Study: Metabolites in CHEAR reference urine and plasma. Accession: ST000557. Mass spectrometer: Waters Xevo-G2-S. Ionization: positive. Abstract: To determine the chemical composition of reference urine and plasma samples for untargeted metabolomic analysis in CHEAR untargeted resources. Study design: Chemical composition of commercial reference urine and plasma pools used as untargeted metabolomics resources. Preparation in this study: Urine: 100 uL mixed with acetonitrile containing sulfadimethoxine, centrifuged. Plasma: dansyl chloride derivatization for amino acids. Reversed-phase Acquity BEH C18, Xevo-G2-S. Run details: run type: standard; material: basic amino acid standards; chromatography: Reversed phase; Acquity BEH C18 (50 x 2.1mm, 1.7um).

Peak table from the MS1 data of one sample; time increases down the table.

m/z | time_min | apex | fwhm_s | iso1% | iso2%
1157.525 | 9.65 | 1.4e2 | 10 | - | -
583.231 | 9.65 | 1.2e2 | 12 | - | -
425.152 | 9.65 | 1.1e2 | 5 | - | -
297.616 | 9.67 | 1.6e3 | 15 | - | -
558.247 | 9.67 | 9.9e2 | 21 | - | -
1114.569 | 9.67 | 5.6e2 | 10 | - | -
298.109 | 9.67 | 4.3e2 | 6 | - | -
298.125 | 9.67 | 3.4e2 | 6 | - | -
1178.495 | 9.67 | 2.0e2 | 17 | - | -
595.205 | 9.67 | 1.6e2 | 6 | - | -
1136.515 | 9.67 | 1.4e2 | 13 | - | -
556.441 | 9.67 | 1.4e2 | 5 | - | -
538.234 | 9.67 | 9.3e1 | 10 | - | -
1135.437 | 9.67 | 7.9e1 | 12 | - | -
1114.522 | 9.68 | 3.3e2 | 15 | 47 | -
136.075 | 9.68 | 2.0e2 | 10 | - | -
555.904 | 9.68 | 1.2e2 | 7 | - | -
570.289 | 9.68 | 1.1e2 | 8 | - | -
425.181 | 9.70 | 3.0e2 | 12 | - | -
256.985 | 9.70 | 1.8e2 | 6 | - | -
595.242 | 9.70 | 1.6e2 | 15 | - | -
274.017 | 9.70 | 1.6e2 | 6 | - | -
1155.468 | 9.70 | 1.3e2 | 5 | - | -
556.146 | 9.72 | 6.2e2 | 11 | - | -
556.107 | 9.72 | 4.1e2 | 22 | - | -
274.031 | 9.72 | 3.5e2 | 9 | - | -
1150.438 | 9.72 | 7.2e1 | 9 | - | -
269.996 | 9.74 | 5.8e2 | 11 | - | -
1111.333 | 9.74 | 1.9e2 | 4 | - | -
579.270 | 9.75 | 1.5e3 | 7 | - | -
1112.459 | 9.75 | 3.7e2 | 11 | - | -
556.350 | 9.75 | 3.1e2 | 8 | - | -
1177.479 | 9.75 | 2.4e2 | 4 | - | -
579.193 | 9.75 | 2.0e2 | 22 | - | -
575.775 | 9.75 | 1.9e2 | 6 | - | -
146.064 | 9.75 | 1.9e2 | 9 | - | -
601.238 | 9.75 | 1.8e2 | 8 | - | -
154.074 | 9.75 | 1.5e2 | 11 | - | -
558.311 | 9.77 | 8.9e2 | 17 | - | -
1134.586 | 9.77 | 2.1e2 | 7 | - | -
580.240 | 9.77 | 1.9e2 | 19 | - | -
510.268 | 9.77 | 1.0e2 | 6 | - | -
393.218 | 9.77 | 9.9e1 | 18 | - | -
279.122 | 9.79 | 3.3e2 | 10 | - | -
271.992 | 9.79 | 3.2e2 | 5 | - | -
398.187 | 9.79 | 9.1e1 | 6 | - | -
556.196 | 9.81 | 1.4e3 | 8 | - | -
255.021 | 9.82 | 6.2e2 | 9 | 16 | -
274.023 | 9.82 | 3.6e2 | 17 | - | -
1111.647 | 9.82 | 2.9e2 | 6 | - | -
575.217 | 9.82 | 1.3e2 | 9 | - | -
1112.272 | 9.82 | 4.9e1 | 9 | - | -
556.167 | 9.84 | 7.5e2 | 15 | - | -
1134.495 | 9.84 | 3.2e2 | 13 | - | -
575.759 | 9.84 | 2.5e2 | 6 | - | -
298.108 | 9.84 | 1.9e2 | 5 | - | -
199.186 | 9.84 | 1.4e2 | 10 | - | -
1178.543 | 9.84 | 6.8e1 | 6 | - | -
556.427 | 9.84 | 5.3e1 | 5 | - | -
538.265 | 9.86 | 2.6e2 | 4 | - | -
280.091 | 9.86 | 2.2e2 | 6 | - | -
465.164 | 9.86 | 7.4e1 | 10 | - | -
168.082 | 9.89 | 9.3e1 | 11 | - | -
192.056 | 9.89 | 8.9e1 | 6 | - | -
1111.354 | 9.91 | 1.7e2 | 11 | - | -
172.115 | 9.93 | 3.9e2 | 4 | - | -
559.275 | 9.95 | 5.4e2 | 12 | - | -
